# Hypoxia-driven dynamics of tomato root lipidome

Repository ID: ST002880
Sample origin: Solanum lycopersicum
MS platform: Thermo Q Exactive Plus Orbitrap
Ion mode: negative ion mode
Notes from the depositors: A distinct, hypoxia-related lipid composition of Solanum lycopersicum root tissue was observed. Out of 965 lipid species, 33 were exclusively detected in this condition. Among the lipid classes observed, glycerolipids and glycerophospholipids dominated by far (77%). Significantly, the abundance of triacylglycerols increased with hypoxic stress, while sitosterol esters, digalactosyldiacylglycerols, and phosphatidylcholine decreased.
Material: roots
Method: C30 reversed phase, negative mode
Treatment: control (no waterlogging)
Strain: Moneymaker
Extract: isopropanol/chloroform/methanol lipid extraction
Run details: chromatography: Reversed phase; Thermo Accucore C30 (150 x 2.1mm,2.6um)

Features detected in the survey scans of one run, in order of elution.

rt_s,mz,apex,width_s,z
62,115.075,9.5e4,11,-
62,320.032,8.6e4,13,-
62,232.098,8.3e4,6,-
62,207.102,8.3e4,6,-
62,511.239,6.9e4,6,-
62,197.118,6.7e4,8,-
64,251.017,4.6e5,8,-
64,483.245,4.5e5,8,-
64,152.034,2.7e5,8,-
64,316.026,2.0e5,6,-
64,280.061,1.9e5,8,-
64,199.133,1.5e5,11,-
64,217.144,1.2e5,10,-
64,271.028,1.2e5,6,-
64,329.197,9.7e4,10,-
64,318.042,9.6e4,6,-
64,329.086,6.9e4,14,-
65,239.071,3.3e5,6,-
65,145.930,2.4e5,11,-
65,299.150,1.9e5,14,-
65,185.117,1.5e5,16,-
65,166.050,1.2e5,11,-
65,269.176,8.5e4,13,-
65,272.036,7.7e4,6,-
67,267.160,5.2e5,8,1
67,193.086,3.4e5,13,-
67,393.101,3.1e5,8,1
67,392.093,2.2e5,13,-
67,243.160,2.1e5,13,-
67,421.208,1.8e5,8,-
67,423.164,1.6e5,8,-
67,281.176,1.0e5,13,-
67,211.133,1.0e5,14,-
67,209.154,8.7e4,13,-
67,213.149,7.5e4,11,-
67,283.192,6.6e4,11,-
69,681.298,4.2e5,11,1
69,901.447,3.2e5,5,1
69,257.176,3.0e5,6,-
69,223.134,2.4e5,10,-
69,251.132,2.4e5,10,-
69,571.254,2.0e5,10,1
69,329.152,1.7e5,10,-
69,355.213,1.7e5,13,-
69,343.213,1.6e5,18,-
69,318.192,1.4e5,8,-
69,207.138,1.3e5,8,-
69,355.176,1.2e5,14,-
69,287.223,1.1e5,13,-
69,307.192,1.0e5,18,-
69,239.060,9.7e4,8,-
69,435.224,8.8e4,6,-
69,245.176,6.8e4,11,-
70,400.042,4.2e5,5,-
70,414.076,3.8e5,8,-
70,251.165,3.0e5,11,1
70,333.136,3.0e5,8,-
70,194.081,2.7e5,10,-
70,413.078,2.3e5,10,-
70,201.149,2.2e5,10,-
70,575.362,2.1e5,6,-
70,575.326,2.1e5,6,-
70,331.177,2.0e5,10,-
70,402.039,1.8e5,5,-
70,576.363,1.6e5,5,-
70,195.138,1.5e5,8,-
70,349.109,1.5e5,5,-
70,384.047,1.5e5,5,-
70,591.320,1.4e5,10,-
70,242.082,1.3e5,10,-
70,271.191,1.3e5,10,-
70,341.161,1.2e5,18,-
70,329.161,1.1e5,19,-
70,313.238,1.1e5,8,-
70,457.223,1.0e5,6,-
70,249.149,1.0e5,11,-
70,285.207,9.2e4,13,-
70,439.064,8.2e4,13,-
72,425.990,5.4e5,6,-
72,265.008,5.2e5,10,-
72,427.986,5.0e5,6,-
72,136.890,4.4e5,10,-
72,265.285,3.2e5,10,-
72,122.897,3.1e5,8,-
72,225.113,2.4e5,11,-
72,319.817,2.1e5,5,-
72,265.292,1.9e5,13,-
72,257.819,1.8e5,6,-
72,321.814,1.7e5,6,-
72,293.869,1.6e5,8,-
72,207.836,1.4e5,6,-
72,155.864,1.4e5,8,-
72,215.165,1.3e5,10,-
72,135.893,1.3e5,13,-
72,571.367,1.2e5,8,-
72,169.862,1.1e5,6,-
72,418.041,8.2e4,8,-
73,163.839,2.7e5,8,-
73,357.228,2.4e5,14,1
73,170.832,2.3e5,8,-
73,165.836,2.0e5,6,-
73,179.891,1.7e5,13,-
73,168.835,1.7e5,6,-
73,577.378,1.6e5,8,-
73,239.067,1.5e5,20,-
73,172.829,1.5e5,8,-
73,255.822,1.5e5,6,-
73,169.833,9.2e4,5,-
73,132.899,7.0e4,11,-
73,428.070,6.5e4,11,-
75,456.146,1.3e5,19,-
75,288.031,1.0e5,10,-
75,190.858,6.4e4,6,-
77,117.935,3.2e5,23,-
77,163.896,1.4e5,12,-
77,440.193,1.3e5,10,-
77,508.180,9.0e4,8,-
78,279.164,1.3e5,11,-
80,394.079,4.4e5,16,1
80,112.946,7.0e4,26,-
81,113.925,5.1e5,16,-
81,146.922,1.7e5,43,-
81,258.057,1.4e5,15,-
81,147.920,1.2e5,28,-
81,286.051,9.9e4,15,-
81,454.130,9.2e4,18,-
81,277.145,7.2e4,20,-
83,115.959,6.3e4,27,-
85,425.216,6.8e4,15,-
86,257.049,4.2e5,17,1
86,100.924,3.3e5,20,-
86,410.071,1.5e5,12,1
86,305.048,1.5e5,16,-
86,112.980,9.2e4,14,-
86,315.254,8.4e4,20,-
86,229.180,7.4e4,9,-
86,287.903,7.3e4,17,-
86,366.074,6.7e4,11,-
86,144.916,6.6e4,15,-
87,350.046,3.8e5,16,1
87,267.196,6.5e4,15,-
90,353.200,2.6e5,10,1
90,116.923,7.0e4,9,-
91,158.990,7.8e4,41,-
91,234.158,7.2e4,23,-
91,507.273,7.0e4,7,-
92,114.933,3.7e5,210,-
92,117.918,3.7e5,32,-
92,562.315,3.0e5,29,-
92,160.917,2.7e5,22,-
92,130.928,1.9e5,23,-
92,235.926,1.7e5,36,-
92,134.920,1.1e5,21,-
92,115.915,8.7e4,17,-
92,351.090,8.7e4,20,-
94,397.226,1.9e5,8,-
94,113.023,1.1e5,15,-
94,115.959,8.3e4,14,-
94,144.979,7.0e4,12,-
95,316.062,2.4e5,17,1
95,160.934,1.3e5,27,-
95,131.914,4.4e5,32,-
95,271.064,2.1e5,17,1
95,293.212,1.4e5,17,1
97,101.932,3.4e5,33,1
97,112.980,9.5e4,27,-
98,295.228,1.3e5,26,1
98,147.920,1.2e5,8,-
98,249.149,1.2e5,8,-
98,415.318,1.0e5,24,-
98,259.901,1.0e5,63,-
98,442.108,1.0e5,7,-
98,441.110,9.1e4,7,-
98,563.318,8.8e4,29,-
98,438.102,7.0e4,7,-
98,361.167,6.3e4,8,-
99,233.154,4.2e5,26,-
99,474.262,4.2e5,19,1
99,101.940,2.7e5,66,-
99,293.162,2.3e5,7,-
99,587.365,2.3e5,7,1
99,393.104,2.2e5,7,1
99,293.166,1.9e5,7,-
99,279.163,1.4e5,14,-
99,293.014,1.2e5,9,-
99,293.338,1.2e5,8,-
99,144.916,8.7e4,19,-
99,115.915,8.5e4,13,-
99,222.158,6.8e4,19,-
99,441.253,6.8e4,9,-
101,102.930,8.8e4,15,-
102,133.922,4.8e5,53,-
102,100.924,4.3e5,13,-
103,117.935,4.3e5,101,-
103,146.921,3.0e5,78,-
103,130.928,2.3e5,19,-
103,134.920,1.2e5,15,-
103,144.928,1.0e5,98,-
103,310.178,6.8e4,14,-
104,291.160,1.2e5,24,-
104,115.879,9.0e4,33,-
105,118.923,5.0e5,13,-
105,101.923,1.3e5,152,-
105,115.915,8.5e4,16,-
105,115.961,7.5e4,15,-
105,132.915,6.6e4,44,-
105,258.901,4.4e5,79,-
105,112.988,1.1e5,122,-
105,144.917,8.9e4,26,-
106,117.918,3.3e5,12,-
106,112.980,9.6e4,5,-
106,112.981,8.6e4,9,-
108,267.160,9.3e4,19,-
108,115.878,8.2e4,21,-
108,144.865,7.8e4,24,-
109,221.154,3.9e5,19,-
111,148.938,6.5e4,55,-
111,112.945,8.9e4,13,-
112,134.921,1.0e5,34,-
114,113.925,4.5e5,2,-
114,113.023,1.1e5,7,-
116,149.936,5.5e5,15,-
116,113.925,4.9e5,5,-
116,131.914,3.7e5,17,-
116,306.219,8.7e4,25,-
119,667.062,3.9e5,16,1
119,293.341,9.5e4,8,-
121,305.216,4.6e5,25,-
121,587.366,1.4e5,9,1
121,438.102,7.3e4,10,-
122,293.345,7.6e4,3,-
123,293.166,1.2e5,12,-
123,293.019,9.6e4,4,1
123,287.904,8.6e4,28,-
123,112.945,7.1e4,15,-
123,526.315,2.0e5,21,1
123,293.212,1.2e5,22,-
123,566.337,7.8e4,27,1
126,144.866,6.7e4,15,-
126,115.879,6.6e4,14,-
127,100.924,3.8e5,8,-
127,130.928,1.8e5,20,-
127,304.898,1.2e5,52,-
127,417.876,6.4e4,8,1
127,131.914,3.7e5,6,-
127,115.959,7.9e4,6,-
127,144.978,7.6e4,7,-
130,250.145,1.5e5,21,-
130,148.918,1.3e5,396,-
130,187.926,1.3e5,216,-
131,438.263,2.2e5,20,1
131,144.916,8.2e4,19,-
131,115.915,7.9e4,7,-
132,146.938,6.4e4,125,-
134,144.917,7.6e4,25,-
135,131.914,3.3e5,4,-
135,213.918,1.3e5,151,-
135,147.920,1.3e5,59,-
135,206.972,9.0e4,111,-
135,100.924,3.2e5,4,-
135,571.289,2.2e5,18,1
137,117.918,3.2e5,21,-
138,113.925,5.4e5,23,-
138,100.924,3.7e5,3,-
138,134.893,2.7e5,12,-
138,190.920,2.5e5,219,-
138,383.187,1.8e5,28,1
138,130.928,1.7e5,14,-
138,117.924,1.0e5,144,-
138,115.915,7.6e4,20,-
138,144.979,7.6e4,11,1
141,100.924,3.6e5,10,-
141,210.916,8.0e4,155,-
141,112.980,7.7e4,8,-
146,112.980,6.8e4,10,-
147,319.231,2.0e5,21,1
147,134.893,2.2e5,9,-
147,115.915,6.3e4,1,-
148,113.023,9.0e4,9,-
148,144.978,6.3e4,11,-
150,100.924,3.2e5,5,-
150,112.980,7.7e4,11,-
151,131.914,3.1e5,5,-
151,134.921,9.7e4,31,-
152,142.928,5.3e5,6,1
152,339.200,3.5e5,36,-
152,130.928,1.5e5,11,-
152,483.273,1.5e5,31,1
152,115.879,6.4e4,12,-
153,112.945,7.6e4,15,-
153,144.866,6.6e4,20,-
153,337.206,2.6e5,12,1
153,112.980,8.1e4,10,-
153,340.203,7.6e4,37,-
156,344.093,1.5e5,20,1
156,328.098,6.7e4,12,-
157,115.915,6.7e4,12,-
159,190.927,2.5e5,117,-
159,112.945,6.4e4,7,-
159,585.304,9.8e4,21,-
159,112.980,7.2e4,5,-
159,144.866,6.6e4,10,-
160,131.914,2.7e5,3,-
160,113.925,4.4e5,7,-
160,130.928,1.4e5,4,-
163,142.928,5.1e5,6,-
163,100.924,3.1e5,5,-
163,231.931,1.2e5,127,-
163,101.940,2.5e5,53,-
163,241.913,1.8e5,84,-
163,226.978,1.7e5,48,-
163,121.028,1.3e5,78,-
163,112.980,7.9e4,8,-
163,112.987,6.7e4,24,-
164,566.346,1.1e5,28,-
164,113.023,1.0e5,8,-
164,144.979,6.4e4,8,-
164,115.960,6.3e4,8,-
165,113.988,2.7e5,55,-
165,163.896,1.8e5,100,-
165,118.923,5.4e5,4,-
165,112.946,8.2e4,9,-
166,100.924,3.2e5,3,-
166,117.918,3.1e5,28,-
166,129.935,6.7e4,94,-
166,174.925,1.3e5,105,-
166,112.980,7.3e4,7,-
167,115.915,6.6e4,18,-
167,115.879,6.5e4,17,-
168,144.866,6.5e4,9,-
168,144.917,7.3e4,22,-
170,113.925,5.0e5,19,-
170,144.980,6.4e4,4,-
173,131.914,3.5e5,11,-
173,113.987,2.4e5,50,-
173,381.232,1.6e5,13,1
173,144.916,8.7e4,12,-
173,112.980,8.5e4,10,-
174,100.924,3.8e5,5,-
174,171.946,1.3e5,85,-
174,191.919,8.8e4,92,-
174,112.945,7.5e4,4,-
175,572.384,1.0e5,26,-
175,112.980,8.1e4,13,-
175,115.915,8.0e4,19,-
177,112.980,7.7e4,17,-
179,497.289,7.2e4,13,1
179,117.918,3.3e5,7,-
179,444.125,7.6e4,17,1
181,131.914,3.4e5,6,-
183,144.928,8.8e4,23,-
184,100.924,3.5e5,4,-
184,484.331,1.7e5,25,-
184,425.258,1.0e5,9,1
184,478.294,6.8e4,27,-
185,131.914,3.1e5,4,-
186,113.023,8.3e4,4,-
186,115.959,7.5e4,17,-
186,144.978,6.9e4,16,-
186,113.925,5.6e5,2,-
186,100.924,3.8e5,4,-
186,295.228,1.5e5,12,-
186,115.915,8.6e4,16,-
188,115.878,6.8e4,12,-
189,199.850,3.6e5,116,-
189,130.928,1.8e5,14,-
189,146.930,1.0e5,126,1
189,821.418,9.7e4,14,1
191,113.925,5.0e5,4,-
192,524.299,7.8e4,10,-
192,557.358,6.5e4,15,-
193,266.184,1.1e5,16,-
194,113.925,5.2e5,4,-
194,101.932,2.9e5,94,-
194,147.920,1.4e5,78,-
194,718.430,1.1e5,10,1
194,144.916,9.2e4,29,-
194,115.915,8.5e4,12,-
194,580.362,6.4e4,12,-
196,100.924,3.4e5,9,-
196,219.186,7.4e4,16,-
196,115.915,6.3e4,8,-
196,113.925,4.7e5,8,-
200,100.924,3.7e5,4,-
200,117.918,3.2e5,4,-
200,144.917,7.8e4,17,-
201,144.865,7.7e4,6,-
201,115.879,7.5e4,7,-
201,115.915,7.1e4,9,-
203,113.925,4.6e5,5,-
203,148.938,7.6e4,107,-
206,131.914,3.2e5,13,-
207,100.924,3.2e5,2,-
209,113.925,5.0e5,3,-
209,100.924,3.2e5,2,-
209,115.915,7.9e4,12,-
211,113.925,5.2e5,4,-
211,117.918,3.2e5,20,-
211,115.915,6.9e4,4,-
213,100.924,3.4e5,7,-
